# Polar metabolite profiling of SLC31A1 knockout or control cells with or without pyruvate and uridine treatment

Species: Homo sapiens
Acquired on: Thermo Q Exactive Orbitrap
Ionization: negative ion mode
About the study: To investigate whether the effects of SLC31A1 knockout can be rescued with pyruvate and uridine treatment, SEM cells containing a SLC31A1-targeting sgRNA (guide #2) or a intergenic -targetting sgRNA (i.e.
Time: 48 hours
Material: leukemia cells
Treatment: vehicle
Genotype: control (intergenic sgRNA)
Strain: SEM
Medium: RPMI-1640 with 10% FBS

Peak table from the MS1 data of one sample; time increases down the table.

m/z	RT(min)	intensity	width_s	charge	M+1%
336.012	1.82	9.2e4	6	-	-
856.613	1.82	8.8e4	40	-	-
94.114	1.82	8.8e4	7	-	-
332.974	1.84	7.6e4	9	-	-
848.609	1.84	5.6e5	64	-	-
456.972	1.84	2.7e5	15	1	30
764.570	1.84	2.4e5	28	1	26
393.022	1.84	2.0e5	10	-	-
349.978	1.84	1.8e5	11	-	-
350.985	1.84	1.6e5	15	-	-
806.596	1.84	1.3e5	37	1	38
716.528	1.84	1.2e5	42	-	-
241.072	1.84	1.0e5	7	-	-
551.958	1.84	9.3e4	9	-	-
143.071	1.84	9.2e4	22	-	-
639.902	1.84	7.8e4	9	-	-
778.576	1.84	7.2e4	7	-	-
503.973	1.86	9.5e4	12	-	-
251.483	1.87	9.3e4	9	-	-
752.560	1.87	8.1e4	30	-	-
171.139	1.89	5.0e5	52	-	-
244.985	1.89	7.6e4	6	-	-
201.113	1.92	7.1e4	22	-	-
112.988	1.94	1.1e5	12	-	-
354.963	1.94	7.9e4	10	-	-
333.092	1.96	7.3e5	21	1	21
138.002	1.97	2.7e5	30	-	-
123.015	1.97	1.1e5	30	-	-
850.615	1.97	7.9e4	45	-	-
192.049	1.99	1.1e6	24	-	-
165.041	1.99	2.7e5	69	-	-
212.012	1.99	1.8e5	13	-	-
158.127	1.99	1.4e5	48	-	-
323.035	1.99	1.2e5	15	-	-
172.958	1.99	1.0e5	13	-	-
185.082	1.99	7.2e4	25	-	-
279.045	2.01	3.4e5	14	1	13
347.054	2.02	3.3e5	40	-	-
289.102	2.02	2.7e5	21	-	-
378.023	2.02	2.4e5	13	-	-
770.060	2.02	1.6e5	15	-	-
226.181	2.02	1.0e5	31	-	-
198.954	2.02	8.4e4	19	-	-
302.061	2.04	1.2e6	43	1	14
143.108	2.04	7.4e5	42	-	-
209.009	2.04	2.6e5	13	-	-
254.052	2.04	1.3e5	12	-	-
151.010	2.04	1.3e5	16	-	-
393.982	2.04	1.2e5	11	-	-
193.052	2.04	1.2e5	21	-	-
312.172	2.04	1.1e5	8	-	-
168.984	2.04	8.0e4	15	-	-
272.063	2.07	2.9e5	13	1	15
112.988	2.07	1.4e5	9	-	-
413.064	2.07	7.8e4	10	-	-
776.564	2.07	7.6e4	30	-	-
379.047	2.09	1.8e5	19	-	-
383.007	2.09	8.9e4	8	-	-
423.074	2.09	7.7e4	18	-	-
242.176	2.09	1.1e6	18	1	12
381.012	2.09	5.7e5	24	-	-
457.054	2.09	3.2e5	12	1	28
197.996	2.09	1.8e5	12	-	-
295.898	2.09	1.3e5	10	-	-
272.050	2.09	9.8e4	12	-	-
423.228	2.09	9.3e4	9	-	-
284.050	2.09	9.1e4	15	-	-
101.061	2.09	7.8e4	34	-	-
133.041	2.09	7.2e4	12	-	-
506.979	2.11	1.1e5	33	-	-
350.015	2.11	1.1e5	25	-	-
426.998	2.11	1.1e5	9	-	-
129.092	2.12	6.0e5	13	-	-
268.073	2.12	3.2e5	10	1	23
448.307	2.12	1.5e5	13	-	-
790.551	2.12	1.2e5	24	-	-
185.987	2.12	1.0e5	12	-	-
154.996	2.12	9.5e4	6	-	-
416.948	2.12	7.3e4	10	-	-
135.030	2.14	5.1e5	7	-	-
178.982	2.14	2.4e5	12	-	-
85.029	2.14	1.5e5	40	-	-
182.038	2.14	1.2e5	9	-	-
482.254	2.14	1.0e5	27	-	-
108.004	2.14	9.1e4	24	-	-
228.161	2.17	1.8e5	11	-	-
71.890	2.17	1.8e5	6	-	-
153.023	2.17	1.4e5	9	-	-
561.970	2.17	7.5e4	10	-	-
125.988	2.19	6.0e5	4	-	-
171.103	2.19	2.4e5	55	-	-
148.987	2.19	2.1e5	7	-	-
114.020	2.19	8.7e4	27	-	-
213.186	2.19	8.2e4	7	-	-
106.996	2.19	8.1e4	30	-	-
236.484	2.19	7.8e4	7	-	-
80.965	2.22	6.7e5	143	-	-
213.964	2.22	4.8e5	9	-	-
236.002	2.22	4.0e5	7	1	10
503.981	2.22	3.1e5	9	1	24
